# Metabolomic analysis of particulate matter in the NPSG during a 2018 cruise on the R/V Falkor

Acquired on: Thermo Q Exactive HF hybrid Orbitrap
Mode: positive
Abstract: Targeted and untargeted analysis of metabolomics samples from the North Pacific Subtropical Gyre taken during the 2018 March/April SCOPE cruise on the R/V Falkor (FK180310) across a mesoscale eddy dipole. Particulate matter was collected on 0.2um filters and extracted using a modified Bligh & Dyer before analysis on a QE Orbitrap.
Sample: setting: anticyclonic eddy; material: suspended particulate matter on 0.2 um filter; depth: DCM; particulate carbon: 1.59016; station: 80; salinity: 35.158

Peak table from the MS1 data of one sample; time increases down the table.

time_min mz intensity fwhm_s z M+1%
16.26 136.076 3.8e4 28 - -
16.26 266.160 3.7e4 71 - -
16.26 183.033 3.5e4 12 - -
16.27 165.051 1.1e5 338 - -
16.29 239.164 4.1e4 82 - -
16.29 269.175 4.0e4 122 - -
16.29 165.128 3.5e4 13 - -
16.30 229.107 4.3e4 13 - -
16.30 315.181 3.9e4 15 - -
16.30 214.144 3.6e4 8 - -
16.30 261.134 3.5e4 38 - -
16.30 163.133 3.5e4 28 - -
16.32 95.050 8.4e4 6 - -
16.32 152.107 5.0e4 152 - -
16.33 137.060 3.6e4 143 - -
16.35 313.144 5.0e4 254 - -
16.35 210.113 4.1e4 22 - -
16.35 138.066 3.5e4 12 - -
16.41 126.035 4.1e4 29 - -
16.41 437.997 4.0e4 27 - -
16.41 310.310 4.0e4 10 - -
16.43 360.238 3.8e4 34 - -
16.44 183.138 4.4e4 139 - -
16.44 241.943 3.9e4 6 - -
16.46 227.018 1.3e5 313 - -
16.46 314.002 1.1e5 307 - -
16.46 160.013 1.1e5 263 - -
16.46 142.002 8.9e4 269 - -
16.46 396.970 5.5e4 184 - -
16.46 266.223 4.8e4 208 - -
16.46 277.199 4.4e4 7 - -
16.46 207.138 4.3e4 12 - -
16.46 318.228 4.1e4 16 - -
16.46 244.191 3.9e4 73 - -
16.46 249.185 3.5e4 16 - -
16.47 242.020 4.4e4 130 - -
16.47 229.107 4.1e4 57 - -
16.47 350.181 3.9e4 7 - -
16.47 152.082 3.6e4 35 - -
16.49 143.004 4.0e4 37 - -
16.50 143.055 6.1e4 338 - -
16.52 154.123 3.7e4 22 - -
16.53 125.986 3.5e4 5 - -
16.55 200.042 1.0e5 209 - -
16.55 374.218 3.8e4 27 - -
16.55 207.073 3.5e4 45 - -
16.58 350.181 3.8e4 7 - -
16.62 142.054 2.0e5 346 - -
16.62 167.143 4.0e4 31 - -
16.62 232.119 3.9e4 49 - -
16.62 242.139 3.8e4 55 - -
16.62 119.036 3.7e4 27 - -
16.62 251.128 3.5e4 13 - -
16.62 220.118 3.5e4 38 - -
16.64 175.119 2.1e5 39 - -
16.64 185.154 3.8e4 28 - -
16.67 83.086 3.7e4 55 - -
16.69 315.181 3.7e4 24 - -
16.73 232.191 3.7e4 29 - -
16.75 348.238 3.8e4 28 - -
16.75 99.041 3.6e4 11 - -
16.75 292.139 3.5e4 41 - -
16.76 156.983 6.1e4 244 - -
16.76 127.112 5.0e4 134 - -
16.78 341.196 5.0e4 19 - -
16.78 120.033 4.7e4 283 - -
16.78 177.091 4.4e4 34 - -
16.78 209.154 4.1e4 129 - -
16.78 236.953 3.9e4 20 - -
16.78 149.133 3.8e4 25 - -
16.78 178.123 3.5e4 85 - -
16.79 352.197 4.7e4 65 - -
16.81 304.212 4.2e4 27 - -
16.81 184.105 3.9e4 36 - -
16.81 116.989 3.9e4 13 - -
16.81 214.144 3.7e4 14 - -
16.81 83.050 3.6e4 81 - -
16.82 103.087 9.3e4 4 - -
16.82 270.012 6.2e4 192 - -
16.82 383.400 5.1e4 38 - -
16.82 436.255 4.4e4 51 - -
16.82 143.107 4.2e4 140 - -
16.82 134.999 3.5e4 23 - -
16.87 94.546 2.9e5 68 - -
16.87 95.546 5.0e4 28 - -
16.88 199.133 4.1e4 162 - -
16.90 95.049 6.7e4 4 - -
16.93 269.011 2.4e5 312 - -
16.93 240.022 1.3e5 241 - -
16.93 91.543 4.8e4 49 - -
16.93 210.113 3.6e4 69 - -
16.93 154.948 3.6e4 12 - -
16.95 232.191 3.7e4 44 - -
16.95 378.249 3.7e4 13 - -
17.01 94.546 2.6e5 12 - -
17.01 165.064 6.5e4 27 - -
17.04 337.205 3.6e4 7 - -
17.05 260.001 3.5e4 16 - -
17.07 310.310 3.5e4 5 - -
17.08 241.019 1.3e5 240 - -
17.08 101.028 5.8e4 240 - -
17.08 225.149 4.4e4 7 - -
17.08 366.212 3.7e4 54 - -
17.10 165.128 3.9e4 45 - -
17.10 152.082 3.9e4 24 - -
17.10 224.037 3.5e4 96 - -
17.11 95.049 7.2e4 6 - -
17.14 157.980 8.2e4 208 - -
17.14 134.999 3.7e4 6 - -
17.16 228.123 3.8e4 21 - -
17.16 348.967 3.6e4 10 - -
17.16 185.154 3.5e4 25 - -
17.19 130.967 5.1e4 249 - -
17.19 338.217 4.9e4 78 - -
17.19 280.176 4.0e4 107 - -
17.19 352.197 3.8e4 101 - -
17.19 244.191 3.6e4 15 - -
17.20 177.055 4.4e4 197 - -
17.20 348.238 4.2e4 33 - -
17.24 408.259 4.3e4 51 - -
17.24 227.212 3.7e4 6 - -
17.25 198.009 7.3e4 186 - -
17.27 240.998 8.3e4 226 - -
17.27 316.176 3.9e4 28 - -
17.27 251.128 3.6e4 11 - -
17.30 101.026 2.9e5 331 - -
17.30 216.006 5.1e4 217 - -
17.30 341.196 4.3e4 94 - -
17.31 159.016 9.1e4 316 - -
17.31 134.999 4.0e4 11 - -
17.31 501.914 3.6e4 41 - -
17.31 436.254 3.6e4 37 - -
17.31 142.048 3.5e4 17 - -
17.33 94.546 2.6e5 28 - -
17.34 257.933 5.4e4 17 - -
17.34 277.199 3.5e4 59 - -
17.36 390.212 4.1e4 18 - -
17.36 290.269 3.8e4 21 - -
17.36 311.185 3.7e4 65 - -
17.36 177.091 3.7e4 41 - -
17.37 95.050 7.8e4 26 - -
17.39 152.036 6.9e4 219 - -
17.39 304.212 4.0e4 76 - -
17.42 207.073 4.5e4 50 - -
17.42 136.076 3.9e4 49 - -
17.42 168.102 3.6e4 118 - -
17.42 390.249 3.5e4 19 - -
17.43 249.185 3.6e4 9 - -
17.43 227.212 3.6e4 13 - -
17.46 271.008 6.5e4 292 - -
17.48 284.988 6.1e4 225 - -
17.48 91.543 4.0e4 40 - -
17.54 176.026 5.3e4 235 - -
17.57 83.018 5.5e4 329 - -
17.59 95.049 7.3e4 12 - -
17.60 180.045 2.6e5 330 - -
17.60 231.983 1.8e5 206 - -
17.60 192.062 7.2e4 250 - -
17.62 201.039 1.2e5 316 - -
17.62 199.006 9.5e4 211 - -
17.62 165.064 5.7e4 14 - -
17.63 256.264 4.3e4 154 - -
17.63 140.067 3.6e4 16 - -
17.63 382.244 3.5e4 83 - -
17.65 406.244 3.6e4 78 - -
17.74 314.997 1.1e5 311 - -
17.74 152.082 3.5e4 30 - -
17.76 233.981 5.2e4 160 - -
17.76 241.107 4.4e4 93 - -
17.76 131.107 3.6e4 117 - -
17.76 225.149 3.5e4 18 - -
17.77 352.980 4.2e4 63 - -
17.80 374.217 3.8e4 13 - -
17.80 241.155 3.6e4 47 - -
17.82 95.050 6.9e4 8 - -
17.83 309.041 1.8e5 67 - -
17.83 226.021 1.3e5 303 - -
17.83 411.989 4.1e4 22 - -
17.83 229.107 3.7e4 32 - -
17.85 173.993 8.9e4 243 - -
17.85 177.091 3.6e4 37 - -
17.85 378.249 3.6e4 11 - -
17.85 338.217 3.6e4 43 - -
17.86 153.074 3.9e4 54 - -
17.91 108.081 3.6e4 134 - -
17.91 279.159 3.5e4 9 - -
17.92 328.978 3.8e4 72 - -
17.97 95.049 7.8e4 13 - -
18.02 367.094 1.1e5 63 - -
18.03 157.029 8.6e4 221 - -
18.06 190.957 7.0e4 208 - -
18.08 80.980 3.6e4 22 - -
18.11 214.972 3.6e4 16 - -
18.14 95.050 6.9e4 8 - -
18.15 167.154 3.6e4 60 - -
18.18 143.011 7.1e4 323 - -
18.20 167.013 8.2e4 164 - -
18.20 153.033 8.2e4 273 - -
18.23 411.989 3.7e4 40 - -
18.24 232.984 4.4e4 176 - -
